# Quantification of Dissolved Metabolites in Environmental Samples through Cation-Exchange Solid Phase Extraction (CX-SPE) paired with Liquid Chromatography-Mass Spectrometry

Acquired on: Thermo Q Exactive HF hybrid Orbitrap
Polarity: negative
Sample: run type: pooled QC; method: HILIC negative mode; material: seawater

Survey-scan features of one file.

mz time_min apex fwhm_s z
221.154 7.47 4.6e4 40 -
107.037 7.47 4.5e4 6 -
203.082 7.49 2.7e5 13 -
174.954 7.49 1.3e5 53 -
348.870 7.50 4.6e4 52 -
233.924 7.50 4.6e4 34 -
123.901 7.52 1.0e5 57 -
167.053 7.53 1.1e5 5 -
310.902 7.53 4.5e4 33 -
232.925 7.55 2.5e5 52 -
118.050 7.55 5.0e4 48 -
419.186 7.55 4.2e4 42 -
94.997 7.57 5.1e4 47 -
61.017 7.58 1.4e5 4 -
178.996 7.58 6.9e4 19 -
65.997 7.60 3.3e5 6 -
95.024 7.60 2.7e5 7 -
66.009 7.60 2.6e5 5 -
122.035 7.60 2.6e5 10 -
108.019 7.60 1.8e5 5 -
149.046 7.60 1.7e5 9 -
172.062 7.60 1.5e5 19 -
69.008 7.60 1.3e5 5 -
202.073 7.60 1.3e5 8 -
161.046 7.60 1.3e5 4 -
135.067 7.60 1.3e5 8 -
84.019 7.60 1.0e5 4 -
152.046 7.60 9.6e4 6 -
135.055 7.60 9.2e4 33 -
108.039 7.60 9.1e4 10 -
98.035 7.60 9.0e4 10 -
76.987 7.60 9.0e4 10 -
191.093 7.60 7.8e4 7 -
104.024 7.60 7.2e4 5 -
188.093 7.60 6.9e4 9 -
68.024 7.60 6.5e4 5 -
92.032 7.60 6.3e4 14 -
179.057 7.60 5.9e4 29 -
283.629 7.60 5.7e4 216 -
227.048 7.60 5.7e4 25 -
176.082 7.60 5.4e4 17 -
140.046 7.60 5.3e4 10 -
199.073 7.60 5.2e4 8 -
560.876 7.60 5.0e4 50 -
139.061 7.60 4.8e4 13 -
122.071 7.60 4.7e4 26 -
94.040 7.60 4.4e4 21 -
215.056 7.60 4.0e4 23 -
93.019 7.61 5.6e4 9 -
94.962 7.61 4.5e4 26 -
194.906 7.63 7.7e4 33 -
141.961 7.63 7.3e4 12 -
61.036 7.63 7.2e4 52 -
346.872 7.63 6.1e4 17 -
156.943 7.63 5.0e4 64 -
166.014 7.63 4.9e4 48 -
79.956 7.64 2.4e5 27 -
61.116 7.64 1.8e5 19 -
98.955 7.64 5.7e4 10 -
173.957 7.66 1.7e5 50 -
202.991 7.66 1.4e5 19 -
256.029 7.66 5.8e4 14 -
257.939 7.67 1.2e5 19 -
93.019 7.69 4.4e4 8 -
212.240 7.71 4.0e4 8 -
211.912 7.72 8.2e4 9 -
227.997 7.72 5.1e4 11 -
212.235 7.72 5.0e4 15 -
61.017 7.74 2.7e5 9 -
148.062 7.74 5.2e4 27 -
165.941 7.74 3.9e4 7 -
190.001 7.75 1.6e5 11 -
167.053 7.75 1.5e5 78 -
163.896 7.75 5.5e4 10 -
151.062 7.75 5.1e4 20 -
165.894 7.75 4.8e4 6 -
237.089 7.75 4.6e4 23 -
69.008 7.78 1.0e5 8 -
259.732 7.78 7.4e4 16 -
184.983 7.78 4.3e4 16 -
95.024 7.80 2.0e5 18 -
116.933 7.80 1.3e5 73 -
257.734 7.80 7.1e4 16 -
189.983 7.81 1.2e5 13 -
146.024 7.81 6.0e4 13 -
292.005 7.83 1.7e5 15 -
331.861 7.83 1.1e5 15 -
118.910 7.83 4.9e4 11 -
179.057 7.83 4.6e4 12 -
461.131 7.83 4.1e4 6 -
312.852 7.83 4.0e4 15 -
303.681 7.85 3.4e5 11 -
301.889 7.85 3.1e5 12 -
301.683 7.85 2.7e5 10 -
220.767 7.85 2.6e5 4 -
305.679 7.85 1.9e5 9 -
184.822 7.85 1.9e5 12 -
290.007 7.85 1.4e5 15 -
169.849 7.85 1.2e5 11 -
255.882 7.85 1.2e5 15 -
392.820 7.85 1.1e5 5 -
178.815 7.85 1.0e5 11 -
281.249 7.85 9.9e4 34 -
180.812 7.85 6.8e4 10 -
390.822 7.85 5.7e4 8 -
61.004 7.85 5.4e4 17 -
178.844 7.85 5.3e4 9 -
101.035 7.85 4.7e4 54 -
241.218 7.85 4.5e4 17 -
78.931 7.85 3.9e4 9 -
216.898 7.86 9.4e4 7 -
180.842 7.86 4.1e4 7 -
180.826 7.88 2.1e5 11 -
218.896 7.88 1.9e5 7 -
253.884 7.88 1.1e5 15 -
267.963 7.88 9.9e4 8 -
256.879 7.88 9.3e4 13 -
408.839 7.88 8.9e4 12 -
410.837 7.88 8.6e4 13 -
220.894 7.88 8.2e4 8 -
356.876 7.88 6.9e4 5 -
160.842 7.88 6.8e4 6 -
358.874 7.88 6.7e4 6 -
269.961 7.88 6.7e4 11 -
227.050 7.88 6.5e4 56 -
120.908 7.88 5.1e4 9 -
117.091 7.88 4.1e4 21 -
299.685 7.89 8.2e4 10 -
303.887 7.91 2.4e5 11 -
267.074 7.91 2.4e5 16 -
135.030 7.91 8.0e4 17 -
61.027 7.91 7.4e4 33 -
167.851 7.91 6.8e4 13 -
78.973 7.91 6.2e4 70 -
314.849 7.91 5.4e4 15 -
93.972 7.91 4.0e4 25 -
326.188 7.93 6.2e4 19 -
420.171 7.93 4.3e4 6 -
257.240 7.93 4.0e4 13 -
172.970 7.94 5.6e4 28 -
100.052 7.96 7.1e4 8 -
93.045 7.97 2.1e5 22 -
122.035 7.97 2.1e5 25 -
201.113 7.97 1.5e5 8 -
79.029 7.97 7.2e4 20 -
160.062 7.97 5.7e4 16 -
61.010 7.97 3.9e4 13 -
163.896 7.99 5.8e4 6 -
175.986 7.99 5.4e4 16 -
165.894 7.99 5.2e4 9 -
76.003 7.99 4.5e4 10 -
200.986 8.00 1.2e5 27 -
143.070 8.00 4.4e4 57 -
238.128 8.00 4.2e4 23 -
138.874 8.00 3.9e4 17 -
212.018 8.02 6.5e4 52 -
94.931 8.02 5.2e4 33 -
471.943 8.04 8.9e4 14 -
138.019 8.05 1.3e5 45 -
147.019 8.05 5.2e4 29 -
212.236 8.05 4.1e4 7 -
176.817 8.07 6.4e4 25 -
312.172 8.07 4.9e4 9 -
122.035 8.08 3.0e5 4 -
90.009 8.08 2.4e5 5 -
144.056 8.08 2.0e5 4 -
93.008 8.08 1.9e5 4 -
198.078 8.08 1.9e5 6 -
121.040 8.08 1.5e5 4 -
202.073 8.08 1.4e5 4 -
172.062 8.08 1.4e5 4 -
89.013 8.08 1.3e5 4 -
116.024 8.08 1.3e5 5 -
210.078 8.08 1.3e5 5 -
185.083 8.08 1.2e5 5 -
190.073 8.08 1.1e5 17 -
123.067 8.08 1.0e5 5 -
123.901 8.08 9.9e4 17 -
156.056 8.08 8.3e4 6 -
158.046 8.08 8.1e4 5 -
174.067 8.08 6.2e4 45 -
243.088 8.08 6.1e4 78 -
117.045 8.08 5.5e4 15 -
148.062 8.08 5.3e4 14 -
205.073 8.08 5.3e4 10 -
122.071 8.08 4.8e4 17 -
193.073 8.08 4.7e4 10 -
149.083 8.08 4.5e4 11 -
199.062 8.08 4.3e4 12 -
337.331 8.10 4.2e4 17 -
560.876 8.12 7.6e4 12 -
136.936 8.12 4.9e4 47 -
146.081 8.13 1.0e5 13 -
173.957 8.16 2.7e5 45 -
235.953 8.16 1.5e5 44 -
61.017 8.16 1.5e5 28 -
171.102 8.16 4.8e4 88 -
156.066 8.18 4.2e4 43 -
61.003 8.19 1.1e5 3 -
61.006 8.19 4.7e4 9 -
152.002 8.21 2.5e5 19 -
122.967 8.21 1.9e5 134 -
310.902 8.21 8.0e4 49 -
154.959 8.21 4.9e4 58 -
212.235 8.21 4.0e4 7 -
116.071 8.23 2.2e5 13 -
313.931 8.23 1.1e5 44 -
339.905 8.23 7.7e4 27 -
366.036 8.23 4.4e4 24 -
227.997 8.23 4.3e4 14 -
61.027 8.24 7.5e4 25 -
94.997 8.24 5.3e4 42 -
194.940 8.26 8.4e4 42 -
166.014 8.26 4.1e4 45 -
76.003 8.27 5.3e4 8 -
250.037 8.29 1.9e5 142 -
328.925 8.29 4.1e4 42 -
149.046 8.31 3.3e5 5 -
133.040 8.31 3.1e5 4 -
98.024 8.31 3.1e5 23 -
121.040 8.31 3.1e5 4 -
134.071 8.31 3.0e5 4 -
200.094 8.31 3.0e5 4 -
146.965 8.31 2.9e5 4 -
111.019 8.31 2.9e5 5 -
198.078 8.31 2.8e5 4 -
144.056 8.31 2.8e5 5 -
225.089 8.31 2.8e5 4 -
97.040 8.31 2.7e5 6 -
161.046 8.31 2.7e5 4 -
94.040 8.31 2.6e5 7 -
160.051 8.31 2.5e5 4 -
93.008 8.31 2.5e5 5 -
119.024 8.31 2.5e5 4 -
184.062 8.31 2.4e5 4 -
216.089 8.31 2.4e5 4 -
190.073 8.31 2.4e5 5 -
125.035 8.31 2.3e5 6 -
201.078 8.31 2.2e5 4 -
178.062 8.31 2.2e5 5 -
104.024 8.31 2.1e5 5 -
151.062 8.31 2.1e5 7 -
174.067 8.31 2.1e5 4 -
173.046 8.31 2.1e5 7 -
146.035 8.31 2.1e5 6 -
174.078 8.31 2.0e5 5 -
185.083 8.31 2.0e5 4 -
116.024 8.31 2.0e5 5 -
191.094 8.31 1.9e5 4 -
205.073 8.31 1.9e5 5 -
152.046 8.31 1.9e5 4 -
127.050 8.31 1.8e5 5 -
67.029 8.31 1.8e5 12 -
96.008 8.31 1.8e5 5 -
113.035 8.31 1.8e5 6 -
210.078 8.31 1.8e5 5 -
135.055 8.31 1.7e5 4 -
161.083 8.31 1.6e5 5 -
158.072 8.31 1.6e5 5 -
164.046 8.31 1.6e5 5 -
204.089 8.31 1.6e5 4 -
140.046 8.31 1.6e5 5 -
137.046 8.31 1.6e5 4 -
84.019 8.31 1.6e5 5 -
228.089 8.31 1.6e5 6 -
162.078 8.31 1.5e5 6 -
193.073 8.31 1.5e5 5 -
69.008 8.31 1.5e5 7 -
188.057 8.31 1.5e5 4 -
165.077 8.31 1.4e5 5 -
139.051 8.31 1.4e5 4 -
201.089 8.31 1.4e5 5 -
191.057 8.31 1.4e5 5 -
158.046 8.31 1.4e5 5 -
98.035 8.31 1.4e5 6 -
164.082 8.31 1.4e5 4 -
120.019 8.31 1.3e5 5 -
117.019 8.31 1.3e5 4 -
146.046 8.31 1.3e5 5 -
200.057 8.31 1.3e5 5 -
123.019 8.31 1.2e5 13 -
255.100 8.31 1.2e5 5 -
89.013 8.31 1.2e5 10 -
176.082 8.31 1.2e5 7 -
156.056 8.31 1.2e5 4 -
183.067 8.31 1.2e5 8 -
88.003 8.31 1.1e5 5 -
135.030 8.31 1.1e5 6 -
243.100 8.31 1.1e5 4 -
203.094 8.31 1.1e5 4 -
154.061 8.31 1.1e5 6 -
138.030 8.31 1.1e5 6 -
239.106 8.31 1.1e5 4 -
76.987 8.31 1.1e5 6 -
217.073 8.31 1.1e5 3 -
112.039 8.31 1.1e5 4 -
188.093 8.31 1.1e5 9 -
211.074 8.31 1.0e5 7 -
151.051 8.31 1.0e5 7 -
176.046 8.31 1.0e5 5 -
110.071 8.31 9.8e4 4 -
150.030 8.31 9.8e4 7 -
237.089 8.31 9.7e4 6 -
123.067 8.31 9.4e4 7 -
115.050 8.31 9.3e4 4 -
230.105 8.31 9.3e4 6 -
147.030 8.31 9.2e4 7 -
141.066 8.31 8.9e4 7 -
159.030 8.31 8.8e4 4 -
199.062 8.31 8.8e4 4 -
126.030 8.31 8.7e4 7 -
182.047 8.31 8.4e4 6 -
162.030 8.31 8.4e4 4 -
139.062 8.31 8.4e4 7 -
176.094 8.31 8.4e4 7 -
177.041 8.31 8.4e4 6 -
158.035 8.31 8.1e4 7 -
242.105 8.31 7.9e4 5 -
224.093 8.31 7.6e4 12 -
203.057 8.31 7.4e4 5 -
155.045 8.31 7.4e4 8 -
93.020 8.31 7.4e4 8 -
187.073 8.31 7.4e4 4 -
137.071 8.31 6.3e4 5 -
142.040 8.31 6.1e4 19 -
197.083 8.31 6.1e4 11 -
115.029 8.31 6.0e4 8 -
153.030 8.31 4.2e4 17 -
82.960 8.32 4.2e4 22 -
183.992 8.34 8.2e4 10 -
94.962 8.34 5.5e4 39 -
167.001 8.34 4.9e4 11 -
61.116 8.35 1.8e5 12 -
124.121 8.35 1.5e5 8 -
272.019 8.35 1.3e5 54 -
118.050 8.35 5.1e4 33 -
256.086 8.37 2.8e5 143 -
115.075 8.37 1.4e5 191 -
150.022 8.37 6.7e4 10 -
212.132 8.37 6.5e4 8 -
94.997 8.37 4.9e4 19 -
131.043 8.37 4.1e4 8 -
157.011 8.38 5.5e4 7 -
122.035 8.41 2.5e5 5 -
102.055 8.41 1.5e5 158 -
134.071 8.41 1.2e5 6 -
305.049 8.41 6.4e4 14 -
137.071 8.41 4.7e4 7 -
79.956 8.43 3.2e5 31 -
84.044 8.43 4.3e4 20 -
152.020 8.45 1.7e5 12 -
188.939 8.45 6.4e4 46 -
238.128 8.45 4.4e4 21 -
61.003 8.46 6.7e4 7 -
138.989 8.48 2.6e5 18 -
212.134 8.48 4.7e4 9 -
157.086 8.48 4.5e4 29 -
349.075 8.49 1.1e5 18 -
61.027 8.49 6.3e4 18 -
61.001 8.51 3.2e5 18 -
116.034 8.51 1.2e5 12 -
222.964 8.51 7.4e4 19 -
255.100 8.51 4.2e4 6 -
139.990 8.52 1.0e5 14 -
389.930 8.52 7.6e4 18 -
312.012 8.52 6.5e4 12 -
283.079 8.52 6.2e4 13 -
207.066 8.52 6.1e4 15 -
79.956 8.54 3.3e5 16 -
242.078 8.54 2.7e5 13 -
123.970 8.54 1.0e5 10 -
151.025 8.54 8.2e4 20 -
94.962 8.54 5.4e4 19 -
327.031 8.54 4.9e4 15 -
255.066 8.54 4.7e4 8 -
170.101 8.54 4.5e4 9 -
159.968 8.56 1.3e5 17 -
138.985 8.56 8.7e4 18 -
292.892 8.56 6.7e4 16 -
61.116 8.57 1.7e5 14 -
311.952 8.57 8.4e4 19 -
166.957 8.57 7.4e4 49 -
182.993 8.57 6.2e4 12 -
174.961 8.57 5.4e4 23 -
127.029 8.57 5.0e4 11 -
217.108 8.59 7.8e4 10 -
162.959 8.59 6.4e4 45 -
94.931 8.59 4.9e4 7 -
151.051 8.59 3.9e4 7 -
144.975 8.60 5.6e4 73 -
105.018 8.62 1.0e5 10 -
212.132 8.62 6.8e4 30 -
94.997 8.62 4.9e4 31 -
207.050 8.62 3.9e4 5 -
221.154 8.62 3.9e4 8 -
200.986 8.63 1.1e5 13 -
174.954 8.65 2.2e5 42 -
155.946 8.65 1.5e5 43 -
156.943 8.65 9.5e4 43 -
113.060 8.65 4.2e4 31 -
